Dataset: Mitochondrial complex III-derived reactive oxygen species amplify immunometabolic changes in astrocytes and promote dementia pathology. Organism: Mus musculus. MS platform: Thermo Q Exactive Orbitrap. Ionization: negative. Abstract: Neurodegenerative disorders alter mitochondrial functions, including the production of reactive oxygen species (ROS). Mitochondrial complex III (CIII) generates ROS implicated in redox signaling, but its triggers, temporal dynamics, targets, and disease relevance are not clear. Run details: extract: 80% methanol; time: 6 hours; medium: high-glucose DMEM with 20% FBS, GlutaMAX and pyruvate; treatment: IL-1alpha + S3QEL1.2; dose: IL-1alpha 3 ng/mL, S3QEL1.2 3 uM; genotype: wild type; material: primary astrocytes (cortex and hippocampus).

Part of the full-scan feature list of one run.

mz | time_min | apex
321.068 | 11.92 | 5.8e4
274.141 | 11.92 | 5.6e4
102.028 | 11.92 | 5.1e4
118.969 | 11.92 | 4.9e4
170.833 | 11.92 | 4.6e4
192.911 | 11.92 | 3.8e4
216.013 | 11.92 | 3.8e4
281.031 | 11.94 | 3.1e5
175.025 | 11.94 | 2.4e5
221.025 | 11.94 | 2.0e5
255.233 | 11.94 | 1.9e5
303.012 | 11.94 | 1.7e5
290.965 | 11.94 | 1.2e5
126.031 | 11.94 | 1.1e5
210.932 | 11.94 | 7.6e4
127.004 | 11.94 | 7.3e4
347.060 | 11.94 | 5.8e4
150.056 | 11.94 | 5.4e4
252.997 | 11.94 | 5.2e4
145.014 | 11.94 | 4.4e4
465.111 | 11.94 | 4.3e4
115.051 | 11.94 | 4.1e4
182.013 | 11.94 | 3.4e4
278.981 | 11.96 | 3.6e5
277.033 | 11.96 | 3.1e5
478.090 | 11.96 | 3.1e5
270.932 | 11.96 | 2.9e5
334.007 | 11.96 | 2.8e5
268.983 | 11.96 | 2.5e5
237.989 | 11.96 | 1.8e5
359.055 | 11.96 | 1.7e5
365.002 | 11.96 | 1.3e5
259.970 | 11.96 | 1.2e5
282.033 | 11.96 | 1.2e5
228.965 | 11.96 | 1.2e5
217.989 | 11.96 | 1.1e5
230.973 | 11.96 | 1.1e5
260.980 | 11.96 | 1.0e5
260.088 | 11.96 | 8.6e4
282.024 | 11.96 | 8.3e4
447.138 | 11.96 | 8.3e4
199.967 | 11.96 | 7.2e4
276.039 | 11.96 | 6.9e4
555.153 | 11.96 | 6.4e4
342.040 | 11.96 | 5.8e4
506.020 | 11.96 | 5.7e4
230.962 | 11.96 | 5.4e4
444.031 | 11.96 | 5.4e4
480.112 | 11.96 | 5.0e4
139.051 | 11.96 | 5.0e4
177.078 | 11.96 | 4.9e4
547.168 | 11.96 | 4.8e4
196.903 | 11.96 | 4.6e4
101.036 | 11.96 | 3.6e4
361.007 | 11.98 | 3.5e5
253.009 | 11.98 | 3.3e5
162.023 | 11.98 | 1.4e5
318.059 | 11.98 | 1.3e5
100.004 | 11.98 | 1.2e5
402.986 | 11.98 | 1.0e5
191.056 | 11.98 | 9.8e4
438.101 | 11.98 | 9.1e4
375.015 | 11.98 | 8.4e4
431.984 | 11.98 | 6.7e4
249.983 | 11.98 | 6.6e4
475.026 | 11.98 | 6.6e4
445.082 | 11.98 | 4.8e4
161.036 | 11.98 | 4.3e4
189.040 | 11.98 | 3.8e4
246.017 | 11.98 | 3.5e4
138.056 | 11.98 | 3.0e4
265.083 | 12.00 | 1.6e5
171.041 | 12.00 | 1.4e5
344.971 | 12.00 | 1.2e5
240.063 | 12.00 | 1.1e5
360.011 | 12.00 | 8.5e4
404.938 | 12.00 | 5.6e4
157.014 | 12.00 | 4.7e4
119.025 | 12.00 | 3.5e4
362.079 | 12.00 | 3.2e4
266.088 | 12.02 | 1.8e5
179.014 | 12.02 | 1.4e5
405.091 | 12.02 | 1.3e5
248.023 | 12.02 | 4.6e4
154.026 | 12.02 | 4.3e4
142.026 | 12.02 | 3.8e4
245.033 | 12.02 | 3.1e4
156.030 | 12.04 | 1.7e5
412.075 | 12.04 | 1.7e5
261.038 | 12.04 | 1.1e5
404.024 | 12.04 | 1.0e5
393.074 | 12.04 | 9.5e4
219.978 | 12.04 | 9.3e4
310.071 | 12.04 | 5.6e4
189.052 | 12.04 | 4.9e4
640.142 | 12.04 | 4.5e4
358.059 | 12.04 | 4.4e4
361.065 | 12.04 | 4.2e4
395.011 | 12.04 | 2.9e4
382.042 | 12.06 | 3.6e5
